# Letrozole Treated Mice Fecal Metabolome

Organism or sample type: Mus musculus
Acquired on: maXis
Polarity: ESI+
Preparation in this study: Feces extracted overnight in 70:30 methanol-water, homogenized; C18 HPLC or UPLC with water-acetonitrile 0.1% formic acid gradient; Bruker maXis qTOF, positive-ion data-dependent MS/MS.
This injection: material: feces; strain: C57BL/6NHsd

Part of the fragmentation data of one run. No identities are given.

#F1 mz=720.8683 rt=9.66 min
115.071|416;117.087|695;157.120|333;175.130|916;177.107|195;
186.121|183;215.151|261;233.172|999;291.211|244;331.231|178;
349.254|251;389.253|189;425.312|209;447.290|290;505.332|459;
563.383|215;621.411|234;679.466|171

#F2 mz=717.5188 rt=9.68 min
108.082|172;115.068|190;117.086|999;133.081|229;157.117|328;
159.134|171;175.131|612;186.122|160;233.173|739;234.181|142;
239.141|143;291.215|379;299.730|174;337.101|217;349.255|277;
407.298|180;599.441|172;715.538|142

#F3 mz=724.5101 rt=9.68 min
117.084|95;133.085|33;157.118|70;175.128|130;186.122|52;
233.173|84;273.187|29;291.211|41;337.103|999;338.109|113;
389.245|55;447.294|69;496.336|29;563.369|44;621.415|34;
679.458|45;680.462|31;722.467|39

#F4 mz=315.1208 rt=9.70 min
69.038|39;105.028|999;136.029|39;148.094|73;149.056|571;
150.059|124;156.084|46

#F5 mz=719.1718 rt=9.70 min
89.054|189;99.073|275;115.072|322;117.087|973;133.082|201;
157.120|551;166.125|340;175.130|999;186.120|188;233.173|665;
291.216|422;349.252|185;407.302|221;447.294|318;505.326|223;
563.368|170;621.416|267;681.445|217

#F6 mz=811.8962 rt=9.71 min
87.037|168;99.075|186;115.071|290;117.087|365;157.119|495;
175.130|999;197.113|161;204.154|141;215.163|131;221.135|135;
231.155|128;233.169|581;235.153|141;244.166|183;291.218|373;
327.199|149;337.100|130;407.300|173

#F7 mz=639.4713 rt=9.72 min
117.088|999;133.084|198;157.119|296;175.129|829;176.130|191;
177.107|125;180.101|164;233.173|529;239.150|251;297.189|173;
389.250|410;447.290|204;487.327|152;505.343|133;563.367|210;
621.400|249;622.417|147;637.430|136

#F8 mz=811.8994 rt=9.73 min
99.075|353;115.072|433;117.086|955;133.084|234;157.117|851;
159.131|215;175.128|751;233.173|999;273.185|219;291.213|382;
302.207|241;360.767|189;407.294|266;447.294|191;505.338|309;
560.386|213;799.485|199;811.888|288

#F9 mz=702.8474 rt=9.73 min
99.075|159;115.071|237;117.088|354;133.084|109;157.120|210;
175.129|758;195.117|88;205.134|105;233.173|475;267.166|85;
291.216|96;333.195|88;337.103|126;349.258|99;365.134|999;
447.296|88;563.506|103;653.403|95

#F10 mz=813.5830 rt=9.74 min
99.077|197;115.072|430;117.087|794;157.118|785;175.129|999;
186.120|516;215.142|231;233.172|723;244.166|192;291.219|310;
292.217|206;349.255|180;447.309|202;505.335|363;563.376|223;
621.417|279;737.507|193;811.894|179

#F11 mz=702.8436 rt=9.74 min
99.076|263;115.070|321;117.087|581;133.083|117;157.121|193;
175.130|583;177.108|253;184.071|280;192.155|139;215.161|105;
233.172|268;235.158|159;263.191|105;291.214|135;337.101|143;
365.132|999;377.216|109;695.455|127

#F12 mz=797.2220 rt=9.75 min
87.040|177;89.053|287;115.071|253;117.085|999;133.082|402;
157.118|541;159.134|380;175.129|984;177.112|278;205.146|237;
233.171|823;244.162|209;291.215|302;311.208|254;407.297|192;
429.267|184;639.458|184;795.552|291

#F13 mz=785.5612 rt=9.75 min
115.071|273;117.087|885;133.085|150;157.125|370;175.127|624;
177.107|153;215.145|251;215.162|178;233.173|999;337.104|253;
349.257|168;389.255|165;407.291|171;447.285|162;471.335|171;
503.341|161;503.379|208;679.453|273

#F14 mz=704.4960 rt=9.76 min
87.039|42;101.055|30;101.090|34;115.071|70;117.087|163;
133.080|73;157.118|107;163.070|35;175.130|191;177.110|47;
197.109|28;215.156|24;233.171|97;291.213|43;337.100|28;
365.134|999;366.137|189;389.255|29

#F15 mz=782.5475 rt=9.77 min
99.077|177;115.073|162;117.088|785;133.082|233;147.096|151;
157.121|490;175.129|999;177.110|238;195.145|196;233.173|315;
291.210|228;337.099|198;349.263|176;367.268|154;389.248|145;
447.289|172;737.506|204;782.550|205

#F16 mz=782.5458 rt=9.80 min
99.077|293;115.070|315;117.088|852;133.082|247;147.096|284;
157.120|771;175.129|999;176.135|241;186.119|304;215.162|260;
233.173|704;234.174|192;291.211|298;309.232|252;349.260|269;
389.249|219;407.293|226;637.402|285

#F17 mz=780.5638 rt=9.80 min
99.076|221;115.070|186;117.087|999;157.117|238;158.124|152;
159.135|241;175.129|975;233.172|877;235.156|159;291.213|252;
309.241|174;337.098|190;349.248|175;391.264|141;465.336|170;
467.303|149;679.467|173;737.504|144

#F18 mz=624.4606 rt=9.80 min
115.073|294;117.087|223;133.079|150;157.117|235;175.131|999;
186.123|165;233.170|458;253.161|148;291.215|175;365.141|250;
371.239|124;389.241|228;391.224|182;447.293|164;503.320|130;
505.331|175;563.371|125;621.418|197

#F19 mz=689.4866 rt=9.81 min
87.039|125;115.073|215;117.086|724;133.085|140;157.120|471;
173.113|123;175.130|999;176.132|188;177.106|217;233.171|714;
291.215|192;313.267|260;349.179|140;375.247|117;419.267|202;
446.288|161;447.293|239;651.434|246

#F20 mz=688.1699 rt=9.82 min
115.071|487;117.086|728;157.118|531;159.137|184;175.127|999;
177.111|223;191.119|149;233.174|699;291.213|295;313.270|201;
327.203|177;391.224|143;407.297|197;438.271|140;609.374|157;
665.442|148;679.464|187;686.501|157

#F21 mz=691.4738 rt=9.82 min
115.071|180;117.087|487;133.081|236;157.118|398;175.130|999;
177.109|243;197.111|174;215.163|184;233.172|366;244.159|157;
291.214|266;365.133|149;375.237|193;389.244|146;407.301|231;
505.329|232;679.453|150;691.469|152

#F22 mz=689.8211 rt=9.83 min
99.075|233;101.091|134;115.073|212;117.087|849;133.081|264;
157.118|269;159.137|134;175.130|999;215.143|145;233.170|610;
244.163|134;267.177|150;291.212|280;313.274|151;327.201|161;
505.336|197;563.374|150;679.454|197

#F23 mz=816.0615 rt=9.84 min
117.086|426;157.119|317;175.130|352;186.122|396;215.144|282;
233.173|262;244.162|172;273.186|234;291.213|195;389.249|252;
447.292|390;505.330|314;563.374|275;621.413|262;737.492|187;
813.581|517;814.084|217;816.061|999

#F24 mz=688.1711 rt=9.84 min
115.072|264;117.087|904;133.082|295;157.118|639;175.130|999;
177.110|173;191.127|189;233.173|414;291.213|211;313.195|230;
313.264|174;327.202|277;349.254|269;491.321|185;505.331|179;
535.351|166;563.378|212;621.417|162

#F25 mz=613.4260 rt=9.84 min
117.087|999;118.090|260;133.081|178;157.118|288;175.128|521;
233.168|237;249.164|225;289.165|208;337.096|279;387.228|172;
389.245|340;390.256|271;405.246|295;447.294|369;463.282|177;
563.385|304;579.375|365;593.379|205

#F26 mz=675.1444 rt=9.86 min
99.075|29;117.088|105;157.120|53;163.074|28;175.132|136;
215.156|31;233.172|91;244.163|27;291.214|52;337.102|650;
338.105|73;338.338|27;365.134|999;477.302|20;665.442|23

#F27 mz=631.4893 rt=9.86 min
158.962|104;321.238|504;322.236|114;333.237|999;334.238|179;
344.207|112;355.690|102;365.131|113;373.220|128;447.289|120;
449.272|135;505.307|109;569.887|104;624.418|126;629.419|361;
629.455|225;629.748|415;631.494|534

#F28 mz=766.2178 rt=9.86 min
99.076|133;101.056|133;115.069|155;117.087|622;133.082|134;
147.099|132;157.119|427;159.131|145;173.094|140;175.131|999;
176.134|172;177.108|220;233.170|605;337.099|199;371.223|154;
419.256|163;451.242|175;764.555|151

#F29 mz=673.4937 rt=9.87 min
89.055|134;108.082|174;115.070|180;117.087|865;118.090|151;
133.080|145;157.117|367;175.129|674;177.105|210;197.115|187;
233.170|573;234.173|127;244.161|120;291.216|274;337.101|999;
338.108|259;380.262|130;653.412|176

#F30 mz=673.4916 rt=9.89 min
87.039|171;99.076|261;115.071|333;117.086|709;133.080|229;
157.118|519;159.133|180;175.130|999;233.171|741;234.173|158;
239.144|172;291.214|430;337.102|785;365.134|186;419.262|188;
505.333|262;563.375|273;621.404|144

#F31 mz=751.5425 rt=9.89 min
89.053|258;99.078|277;117.087|780;157.120|299;165.096|230;
175.130|999;191.123|365;205.140|166;233.173|484;239.151|164;
251.185|188;291.213|334;292.214|169;293.196|183;337.101|254;
349.258|218;393.210|152;405.244|244

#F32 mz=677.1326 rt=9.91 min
115.070|27;117.087|24;175.129|61;233.171|35;291.211|21;
337.103|439;338.104|48;365.134|999;366.138|147

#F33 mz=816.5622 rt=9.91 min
117.087|821;157.098|408;157.119|667;175.129|888;186.120|460;
233.172|999;235.154|369;244.163|489;291.215|430;302.204|383;
447.289|443;505.330|604;563.379|573;621.418|471;679.458|493;
813.079|385;814.070|458;816.568|929

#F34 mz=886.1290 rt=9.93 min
99.079|200;115.071|209;117.086|435;157.117|607;159.136|216;
175.130|554;176.133|291;186.123|275;197.114|242;233.173|547;
244.163|260;259.172|193;302.197|232;407.301|202;447.302|173;
883.649|286;884.160|214;886.129|999

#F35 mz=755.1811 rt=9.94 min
115.075|213;117.086|515;133.082|386;157.119|616;175.130|999;
177.108|196;188.099|169;230.143|171;233.170|529;239.154|159;
291.217|262;311.205|249;337.101|175;349.253|205;505.316|182;
553.370|162;753.206|206;753.503|293

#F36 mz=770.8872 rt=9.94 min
87.041|262;115.072|300;117.084|500;133.083|299;157.119|744;
159.128|243;175.127|595;177.111|206;233.174|999;235.162|218;
291.212|211;389.259|186;505.328|220;535.346|215;563.381|182;
710.472|210;767.515|195;769.183|186

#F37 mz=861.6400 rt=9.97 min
115.073|280;117.088|515;157.120|411;159.135|174;175.130|999;
186.122|159;215.144|248;219.156|199;233.173|817;273.201|183;
291.215|317;302.208|251;349.259|176;407.310|196;447.294|179;
665.464|211;679.463|179;861.648|211

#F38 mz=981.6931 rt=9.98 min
87.045|140;117.087|248;133.084|329;157.117|191;175.129|130;
233.174|523;319.166|118;320.246|117;331.223|137;481.886|129;
640.774|120;663.458|120;758.051|119;776.579|149;978.718|456;
979.216|694;979.724|430;981.696|999

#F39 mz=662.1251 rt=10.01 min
115.072|282;117.088|971;133.081|175;157.119|570;175.131|999;
209.127|150;233.174|375;239.146|165;291.211|192;377.213|165;
389.251|193;447.293|226;493.303|193;505.333|278;551.336|191;
563.378|165;609.385|226;621.423|346

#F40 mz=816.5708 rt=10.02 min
99.075|164;101.094|168;115.071|472;117.087|560;133.083|329;
147.098|216;157.120|654;159.134|191;175.131|999;215.152|192;
233.172|558;273.202|174;291.217|249;395.262|175;429.286|164;
505.337|191;756.537|162;816.567|496

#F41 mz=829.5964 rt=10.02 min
87.038|122;99.077|228;115.071|338;117.087|405;133.082|280;
147.101|160;157.120|334;159.130|161;175.130|999;177.112|126;
233.174|527;253.162|133;291.218|194;389.243|103;465.340|146;
487.320|105;560.407|118;563.373|124

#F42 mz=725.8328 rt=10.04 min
99.076|278;115.073|242;117.088|606;133.081|192;157.119|557;
159.134|327;175.130|999;186.119|260;233.173|769;234.176|216;
244.165|251;331.208|217;447.299|200;505.336|267;563.383|223;
679.459|262;680.470|200;725.827|436

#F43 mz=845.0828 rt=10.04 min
117.088|389;175.130|648;186.121|351;215.141|307;233.171|466;
273.186|427;302.201|355;389.251|391;447.292|304;505.335|350;
563.374|273;621.418|442;679.461|354;684.642|275;842.102|437;
842.606|799;843.105|415;845.089|999

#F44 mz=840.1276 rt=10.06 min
115.073|507;117.087|645;157.120|476;175.130|999;186.121|560;
215.142|533;233.173|914;244.160|532;291.215|448;302.205|356;
349.258|306;389.248|360;447.294|433;505.338|416;563.371|284;
679.467|359;737.505|416;840.129|337

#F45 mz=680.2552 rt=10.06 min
337.103|464;338.109|116;365.135|999;366.139|247;367.141|44

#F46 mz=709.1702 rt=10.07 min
99.078|55;115.071|58;117.087|100;118.090|24;157.119|61;
175.130|130;233.175|85;253.163|22;283.177|23;291.217|61;
349.260|38;365.134|999;366.136|253;367.132|38;405.250|29;
407.295|24;419.257|30;504.320|28

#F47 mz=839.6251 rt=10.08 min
117.087|484;157.120|538;175.130|999;186.121|285;215.141|334;
215.162|208;233.173|779;244.161|218;262.191|232;291.217|258;
389.255|189;407.298|318;447.289|325;621.419|267;679.457|248;
737.503|188;795.550|205;839.620|268

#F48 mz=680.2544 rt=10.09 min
117.086|22;133.080|20;337.103|500;338.107|69;365.134|999;
366.137|243;367.140|40

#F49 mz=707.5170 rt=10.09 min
115.072|46;117.088|89;133.084|33;157.119|67;175.130|152;
177.107|45;215.143|26;233.173|107;234.176|20;291.214|39;
337.102|34;365.134|999;366.137|238;367.139|33

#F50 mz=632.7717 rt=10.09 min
115.071|343;117.087|902;157.120|560;175.131|999;185.113|204;
215.141|220;233.173|759;291.216|394;337.114|219;389.250|461;
405.247|217;447.292|557;465.347|280;505.332|593;521.329|397;
563.375|310;579.364|217;621.406|395

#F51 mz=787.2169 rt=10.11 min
115.073|284;117.086|656;133.082|478;157.120|717;159.132|199;
175.128|999;184.072|269;187.104|138;221.137|140;233.173|639;
255.154|137;291.214|251;327.205|161;337.102|370;365.136|224;
407.302|180;464.316|155;784.588|191

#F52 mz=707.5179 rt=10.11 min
115.071|31;117.087|119;133.082|33;157.099|28;157.120|87;
175.128|111;176.136|51;177.111|32;233.172|77;291.216|55;
327.207|33;337.104|33;349.254|24;365.135|999;366.139|208;
389.247|39;407.300|26;505.337|27

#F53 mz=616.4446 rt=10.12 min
99.077|264;115.074|282;117.088|242;157.120|336;175.129|999;
186.120|177;233.171|352;234.178|197;291.213|271;349.259|174;
361.216|193;419.253|162;447.288|349;482.311|173;505.335|186;
535.347|155;563.376|253;593.380|148

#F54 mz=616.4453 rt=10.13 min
101.088|196;115.071|316;117.086|999;157.120|708;175.130|939;
233.171|734;237.171|201;291.219|354;337.101|350;349.256|226;
361.216|195;389.247|333;419.259|534;447.293|452;453.289|286;
496.345|198;505.335|386;535.345|211

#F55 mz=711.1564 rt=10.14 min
115.074|158;117.087|430;157.119|282;175.130|541;186.121|168;
233.175|409;255.158|138;291.218|175;337.101|116;365.134|999;
366.136|589;367.142|194;389.245|233;447.289|132;505.329|138;
563.370|133;581.355|151;697.426|125

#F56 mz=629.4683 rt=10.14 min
117.087|733;157.120|627;175.131|999;209.139|419;215.165|291;
233.171|661;291.217|418;337.102|249;389.252|316;405.249|543;
447.287|600;463.290|360;505.333|418;521.330|326;563.378|303;
579.368|256;621.424|296;629.477|244

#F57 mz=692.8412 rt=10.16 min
87.039|200;99.076|180;115.071|565;117.087|769;133.081|368;
157.119|360;175.130|999;177.113|171;231.153|148;233.171|939;
291.214|289;305.155|139;337.107|135;357.281|278;447.290|236;
491.317|144;505.331|153;563.375|180

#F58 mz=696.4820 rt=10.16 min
99.076|316;115.073|393;117.087|926;133.082|187;157.119|587;
175.130|999;177.110|192;215.159|181;233.173|600;291.211|199;
313.201|185;387.234|170;507.332|169;537.328|192;593.389|164;
595.370|375;621.413|166;622.421|182

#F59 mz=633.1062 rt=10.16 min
117.087|999;133.078|346;175.130|757;233.171|689;291.214|407;
337.103|580;389.243|325;405.251|385;429.281|305;446.275|325;
447.294|538;503.320|370;505.340|271;521.328|449;561.363|343;
563.379|408;579.367|339;621.418|504

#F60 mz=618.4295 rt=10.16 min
115.070|301;117.088|800;157.120|518;175.129|799;186.118|344;
215.141|320;233.171|890;361.220|463;389.244|380;395.252|292;
419.264|338;433.279|306;447.290|999;477.309|719;505.329|950;
535.335|494;563.380|533;615.572|291
